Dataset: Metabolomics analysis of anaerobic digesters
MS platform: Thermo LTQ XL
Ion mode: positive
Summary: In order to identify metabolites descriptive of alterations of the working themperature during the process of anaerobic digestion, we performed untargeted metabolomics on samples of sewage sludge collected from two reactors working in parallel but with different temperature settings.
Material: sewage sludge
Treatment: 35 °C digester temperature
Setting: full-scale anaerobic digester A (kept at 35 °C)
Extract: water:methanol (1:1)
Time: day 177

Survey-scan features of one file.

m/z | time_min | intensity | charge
112.895 | 0.70 | 7.5e3 | -
64.015 | 0.71 | 4.2e5 | -
60.044 | 0.71 | 3.3e5 | -
214.180 | 0.71 | 2.7e4 | -
243.170 | 0.71 | 2.5e4 | -
244.227 | 0.71 | 2.1e4 | -
221.174 | 0.71 | 1.0e4 | -
96.921 | 0.71 | 7.3e3 | -
207.159 | 0.73 | 6.9e4 | -
452.394 | 0.73 | 2.0e4 | -
224.186 | 0.73 | 1.6e4 | -
439.381 | 0.73 | 9.0e3 | -
165.113 | 0.73 | 8.1e3 | -
171.149 | 0.74 | 6.7e4 | 1
424.363 | 0.74 | 3.8e4 | 1
212.164 | 0.74 | 2.5e4 | -
249.170 | 0.74 | 1.5e4 | -
208.154 | 0.74 | 1.4e4 | -
200.164 | 0.74 | 1.2e4 | -
191.127 | 0.74 | 9.5e3 | -
286.237 | 0.76 | 4.6e4 | 1
382.280 | 0.76 | 3.6e4 | 1
324.238 | 0.76 | 3.0e4 | -
104.992 | 0.76 | 1.9e4 | -
105.042 | 0.76 | 1.9e4 | -
115.075 | 0.76 | 1.4e4 | -
182.154 | 0.76 | 1.4e4 | -
186.148 | 0.76 | 1.0e4 | -
184.133 | 0.76 | 9.6e3 | -
288.253 | 0.77 | 1.6e5 | -
502.373 | 0.77 | 6.8e4 | 1
159.043 | 0.77 | 6.5e4 | -
142.016 | 0.77 | 4.1e4 | -
482.404 | 0.77 | 3.7e4 | -
146.980 | 0.77 | 3.7e4 | -
496.420 | 0.77 | 2.2e4 | -
440.322 | 0.77 | 1.9e4 | -
498.362 | 0.77 | 1.8e4 | -
325.073 | 0.77 | 1.0e4 | -
272.222 | 0.77 | 9.0e3 | -
115.075 | 0.77 | 7.4e3 | -
251.185 | 0.79 | 3.0e5 | -
144.982 | 0.79 | 1.1e5 | -
168.138 | 0.79 | 8.6e4 | -
482.405 | 0.79 | 6.2e4 | -
438.378 | 0.79 | 4.1e4 | -
468.389 | 0.79 | 4.0e4 | -
273.167 | 0.79 | 3.1e4 | -
172.133 | 0.79 | 2.7e4 | -
200.902 | 0.79 | 2.1e4 | -
286.121 | 0.79 | 9.8e3 | -
193.143 | 0.80 | 1.4e5 | -
309.227 | 0.80 | 1.4e5 | -
442.337 | 0.80 | 7.9e4 | -
500.378 | 0.80 | 7.5e4 | -
546.400 | 0.80 | 6.7e4 | 1
384.295 | 0.80 | 6.3e4 | -
590.425 | 0.80 | 6.3e4 | -
512.415 | 0.80 | 5.7e4 | -
558.421 | 0.80 | 4.6e4 | -
367.269 | 0.80 | 4.6e4 | -
526.429 | 0.80 | 4.3e4 | -
616.463 | 0.80 | 4.2e4 | -
311.222 | 0.80 | 3.5e4 | -
331.209 | 0.80 | 2.2e4 | -
231.159 | 0.80 | 1.9e4 | -
326.254 | 0.80 | 1.7e4 | -
96.922 | 0.80 | 1.3e4 | -
215.175 | 0.82 | 8.5e4 | -
114.091 | 0.82 | 7.3e4 | -
284.222 | 0.82 | 5.5e4 | -
244.190 | 0.82 | 4.2e4 | -
308.096 | 0.82 | 2.8e4 | -
389.250 | 0.82 | 2.5e4 | -
289.162 | 0.82 | 2.0e4 | -
223.154 | 0.82 | 1.9e4 | -
242.175 | 0.82 | 1.5e4 | -
342.248 | 0.82 | 1.5e4 | -
614.447 | 0.82 | 1.4e4 | -
672.490 | 0.82 | 1.3e4 | -
198.149 | 0.82 | 1.2e4 | -
256.263 | 0.83 | 5.7e4 | -
246.206 | 0.83 | 2.0e4 | -
556.405 | 0.83 | 1.8e4 | -
302.268 | 0.83 | 1.3e4 | -
300.289 | 0.85 | 8.8e4 | -
326.378 | 0.85 | 3.3e4 | -
316.284 | 0.85 | 3.1e4 | -
140.001 | 0.85 | 1.9e4 | -
332.331 | 0.85 | 8.3e3 | -
406.202 | 0.86 | 3.1e5 | 1
118.086 | 0.86 | 2.9e4 | -
124.086 | 0.86 | 1.9e4 | -
181.028 | 0.86 | 1.4e4 | -
123.091 | 0.88 | 1.6e5 | -
316.211 | 0.88 | 2.5e4 | -
165.109 | 0.88 | 1.7e4 | -
60.044 | 0.89 | 3.7e5 | -
242.284 | 0.89 | 2.3e5 | 1
101.071 | 0.89 | 6.0e4 | -
305.303 | 0.89 | 9.7e3 | -
304.299 | 0.91 | 2.5e4 | -
358.368 | 0.91 | 2.1e4 | 1
356.352 | 0.91 | 1.7e4 | -
328.321 | 0.92 | 1.5e4 | -
60.063 | 0.92 | 1.1e4 | -
330.336 | 0.95 | 2.6e4 | 1
227.175 | 0.97 | 4.2e4 | -
302.305 | 0.97 | 1.4e4 | -
83.060 | 1.02 | 5.9e4 | -
179.040 | 1.03 | 1.5e5 | -
74.096 | 1.03 | 6.2e4 | -
719.058 | 1.03 | 4.7e4 | -
316.211 | 1.03 | 1.1e4 | -
122.096 | 1.06 | 1.1e4 | -
503.376 | 1.08 | 1.1e4 | -
199.180 | 1.09 | 8.3e3 | -
711.070 | 1.12 | 1.7e5 | -
273.261 | 1.12 | 1.0e4 | -
194.070 | 1.12 | 1.0e4 | -
64.015 | 1.14 | 1.8e5 | -
124.040 | 1.14 | 7.3e3 | -
721.055 | 1.15 | 1.4e4 | -
89.059 | 1.15 | 1.2e4 | -
285.046 | 1.17 | 5.6e4 | -
165.113 | 1.17 | 1.4e4 | -
130.159 | 1.17 | 1.0e4 | -
209.138 | 1.18 | 1.0e4 | -
124.040 | 1.18 | 8.1e3 | -
350.325 | 1.18 | 7.8e3 | -
217.104 | 1.20 | 3.3e4 | -
114.091 | 1.20 | 1.0e4 | -
380.337 | 1.20 | 7.3e3 | -
143.063 | 1.20 | 7.3e3 | -
707.076 | 1.21 | 2.6e4 | -
88.063 | 1.21 | 2.1e4 | -
249.060 | 1.21 | 7.5e3 | -
709.073 | 1.23 | 9.5e4 | -
342.044 | 1.24 | 2.4e4 | -
289.041 | 1.24 | 1.2e4 | -
64.015 | 1.26 | 2.0e5 | -
234.040 | 1.27 | 9.9e3 | -
287.029 | 1.27 | 8.3e3 | -
151.096 | 1.29 | 7.7e4 | 1
340.047 | 1.29 | 5.8e4 | -
283.049 | 1.29 | 3.7e4 | -
173.078 | 1.29 | 9.4e3 | -
196.067 | 1.29 | 9.2e3 | -
105.042 | 1.29 | 8.6e3 | -
415.325 | 1.29 | 7.8e3 | -
717.061 | 1.30 | 1.1e5 | -
338.050 | 1.30 | 7.5e4 | -
212.149 | 1.30 | 4.4e4 | -
89.059 | 1.30 | 3.6e4 | -
168.122 | 1.30 | 3.0e4 | -
133.085 | 1.30 | 2.1e4 | -
424.363 | 1.30 | 9.9e3 | -
196.125 | 1.33 | 1.5e4 | -
356.352 | 1.33 | 9.4e3 | -
408.368 | 1.33 | 8.2e3 | -
60.063 | 1.33 | 7.8e3 | -
354.285 | 1.35 | 7.9e3 | -
79.989 | 1.36 | 2.0e5 | -
81.044 | 1.36 | 8.0e3 | -
458.347 | 1.38 | 3.3e4 | 1
712.066 | 1.38 | 1.4e4 | -
394.352 | 1.38 | 1.3e4 | -
256.263 | 1.38 | 8.4e3 | -
200.902 | 1.38 | 8.0e3 | -
713.067 | 1.39 | 2.2e5 | -
715.064 | 1.39 | 1.8e5 | 1
232.043 | 1.39 | 1.8e4 | -
141.066 | 1.39 | 9.3e3 | -
285.033 | 1.39 | 9.1e3 | -
95.060 | 1.41 | 9.2e3 | -
165.113 | 1.42 | 1.3e4 | -
79.989 | 1.44 | 2.7e5 | -
195.122 | 1.44 | 2.7e5 | -
64.015 | 1.44 | 2.0e5 | -
175.096 | 1.45 | 3.0e4 | -
285.033 | 1.47 | 1.1e4 | -
79.989 | 1.48 | 3.2e5 | -
164.110 | 1.48 | 2.4e5 | -
210.133 | 1.48 | 1.7e4 | -
512.415 | 1.48 | 9.3e3 | -
605.036 | 1.48 | 8.5e3 | -
735.994 | 1.48 | 7.3e3 | -
89.059 | 1.50 | 1.7e4 | -
287.116 | 1.50 | 1.6e4 | -
114.091 | 1.50 | 1.5e4 | -
59.060 | 1.52 | 4.1e5 | -
88.063 | 1.52 | 1.1e4 | -
60.044 | 1.53 | 2.5e5 | -
230.046 | 1.53 | 1.7e4 | -
89.059 | 1.55 | 1.1e4 | -
81.044 | 1.55 | 7.7e3 | -
96.921 | 1.56 | 7.6e3 | -
60.044 | 1.58 | 2.5e5 | -
660.048 | 1.58 | 7.8e3 | -
64.015 | 1.59 | 2.3e5 | -
